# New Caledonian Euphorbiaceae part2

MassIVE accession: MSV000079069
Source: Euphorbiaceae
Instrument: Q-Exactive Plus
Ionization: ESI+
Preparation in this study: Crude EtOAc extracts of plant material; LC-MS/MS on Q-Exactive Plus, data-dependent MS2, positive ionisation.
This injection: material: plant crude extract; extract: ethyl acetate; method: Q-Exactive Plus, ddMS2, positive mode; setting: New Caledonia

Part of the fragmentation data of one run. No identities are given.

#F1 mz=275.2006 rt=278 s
strong (>30%): 275.2001 159.1166 147.1167 145.1011 133.1011 131.0855 119.0856 107.0857 105.0701 95.0859 93.0701 91.0545 81.0703 67.0548

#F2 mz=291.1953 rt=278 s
strong (>30%): 273.1846 149.0961 145.1010 135.0804 133.1010 131.0854 119.0857 109.0650 107.0856 105.0700 95.0857 93.0701 81.0703 79.0547

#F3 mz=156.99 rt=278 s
strong (>30%): 125.0025 115.9641 106.9921 74.9380
medium (5-30%): 133.9745 97.0079 92.9484 78.9975
weak (<5%): 126.9555 113.9637 110.0715 72.9377

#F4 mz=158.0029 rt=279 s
strong (>30%): 125.0025 106.9922 97.0079
medium (5-30%): 135.9452 128.9507 117.9596 115.9642 78.9975 74.9380 55.9351
weak (<5%): 146.9611 133.9745 102.0916 76.9335

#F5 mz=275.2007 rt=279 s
strong (>30%): 275.2002 147.1167 145.1010 133.1011 121.1013 119.0856 107.0857 105.0701 95.0858 93.0701 91.0546 81.0704 79.0546 67.0548

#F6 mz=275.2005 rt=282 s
strong (>30%): 275.2002 147.1167 133.1011 119.0856 105.0701 91.0546 81.0702
medium (5-30%): 159.1164 145.1011 131.0855 107.0857 95.0858 93.0702 67.0548

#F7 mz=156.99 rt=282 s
strong (>30%): 125.0025 115.9642 106.9922 74.9380
medium (5-30%): 133.9745 97.0079 92.9484 78.9975
weak (<5%): 126.9554 113.9638 110.0716 72.9376

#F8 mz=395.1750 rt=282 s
strong (>30%): 311.1166 98.0967
medium (5-30%): 182.1536
weak (<5%): 312.1200

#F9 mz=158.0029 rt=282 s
strong (>30%): 125.0025 106.9921 97.0079
medium (5-30%): 135.9452 128.9507 117.9596 115.9642 78.9975 74.9380 55.9350
weak (<5%): 146.9612 133.9746 102.0917 76.9335

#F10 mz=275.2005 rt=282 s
strong (>30%): 275.2000 147.1166 133.1010 119.0855 107.0857 105.0701 95.0859 93.0703 91.0546 81.0703 69.0704 67.0548
medium (5-30%): 145.1011 79.0547

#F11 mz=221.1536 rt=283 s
strong (>30%): 221.1534 161.1322
medium (5-30%): 179.1430 175.1478 174.9851 151.0752 133.1012 121.1011 119.0856 107.0858 105.0702 95.0859 93.0701 69.0704

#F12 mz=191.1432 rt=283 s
strong (>30%): 191.1429
medium (5-30%): 173.1324 163.0275 145.1011 135.1165 135.0803 133.1013 131.0856 121.1012 107.0857 105.9633 83.0495 69.0341 63.9075

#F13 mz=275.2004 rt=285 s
strong (>30%): 275.2001 147.1166 145.1007 133.1010 119.0855 107.0856 105.0700 95.0858 93.0701 91.0545 81.0703
medium (5-30%): 159.1165 131.0854 67.0548

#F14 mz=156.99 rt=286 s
strong (>30%): 125.0025 115.9641 106.9921
medium (5-30%): 133.9745 97.0079 92.9484 78.9974 74.9380
weak (<5%): 126.9554 113.9638 110.0714 72.9376 53.9397

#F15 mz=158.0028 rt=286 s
strong (>30%): 125.0024 106.9921 97.0078
medium (5-30%): 135.9452 128.9506 117.9595 115.9641 78.9974 74.9380 55.9350
weak (<5%): 146.9611 133.9745 102.0915 76.9334

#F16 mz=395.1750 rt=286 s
strong (>30%): 311.1166 98.0966
medium (5-30%): 182.1538 63.8971
weak (<5%): 63.9008 57.0703

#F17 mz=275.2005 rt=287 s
strong (>30%): 275.1996 147.1168 145.1010 133.1010 119.0855 107.0856 105.0701 95.0858 93.0701 91.0545 81.0702 67.0548
medium (5-30%): 131.0855 69.0704

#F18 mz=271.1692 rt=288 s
strong (>30%): 271.1677 213.1271 211.1481 195.1167 171.1167 169.1017 145.1012 135.0804 109.0649 107.0857 105.0702 95.0859 93.0702
medium (5-30%): 149.0957

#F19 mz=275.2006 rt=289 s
strong (>30%): 275.2002 147.1167 133.1012 119.0857 105.0702 91.0546
medium (5-30%): 159.1167 145.1011 131.0855 107.0858 95.0859 93.0703 81.0704 67.0548

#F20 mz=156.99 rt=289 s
strong (>30%): 125.0025 115.9642 106.9922 74.9380
medium (5-30%): 133.9746 97.0079 92.9484 78.9975
weak (<5%): 126.9556 116.9727 113.9638 110.0714 72.9377

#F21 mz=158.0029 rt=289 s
strong (>30%): 125.0026 106.9922 97.0079
medium (5-30%): 135.9453 128.9508 117.9597 115.9643 78.9975 74.9381 55.9351
weak (<5%): 146.9611 133.9746 102.0917 76.9335

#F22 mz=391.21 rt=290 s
strong (>30%): 391.2085 149.0233
medium (5-30%): 71.0861 57.0706

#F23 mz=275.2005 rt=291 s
strong (>30%): 275.2004 147.1168 133.1012 119.0857 105.0701 95.0859 93.0702 91.0546 81.0704
medium (5-30%): 131.0855 107.0859 79.0547 69.0705 67.0549

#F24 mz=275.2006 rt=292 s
strong (>30%): 275.2001 147.1167 133.1012 119.0857 105.0701 93.0702 91.0546 81.0704
medium (5-30%): 145.1010 131.0856 107.0858 95.0858 69.0704 67.0549

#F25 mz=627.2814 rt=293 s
strong (>30%): 627.2806 567.2598
medium (5-30%): 609.2660 568.2632 549.2489 539.2328 507.2390 495.2416 494.2316 464.2186
weak (<5%): 595.2519 508.2437 493.2243 449.1977

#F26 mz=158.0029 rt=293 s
strong (>30%): 125.0026 106.9922 97.0079
medium (5-30%): 135.9453 128.9508 117.9597 115.9643 78.9975 74.9381 55.9351
weak (<5%): 146.9614 133.9747 102.0917 76.9335

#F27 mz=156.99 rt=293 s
strong (>30%): 125.0026 115.9642 106.9922 74.9380
medium (5-30%): 133.9746 97.0079 92.9484 78.9975
weak (<5%): 110.0715 72.9376

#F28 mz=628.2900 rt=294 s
strong (>30%): 628.2828 568.2631 567.2599
medium (5-30%): 508.2413 507.2405 495.2362
weak (<5%): 526.2521 496.2396 494.2304 464.2207 435.2133 434.2042 202.0286 194.2103

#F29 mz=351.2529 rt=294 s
strong (>30%): 259.2055 147.1166 135.1169 133.1012 121.1016 119.0856 107.0856 105.0699 95.0859 93.0704 91.0546 81.0704 79.0548 67.0548

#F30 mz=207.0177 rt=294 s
strong (>30%): 184.9692 115.9642
medium (5-30%): 174.9849 147.1170 133.9744
weak (<5%): 189.1267 165.1274 161.0953 119.0854 116.9715 107.0856 95.0857 93.0701 81.0703
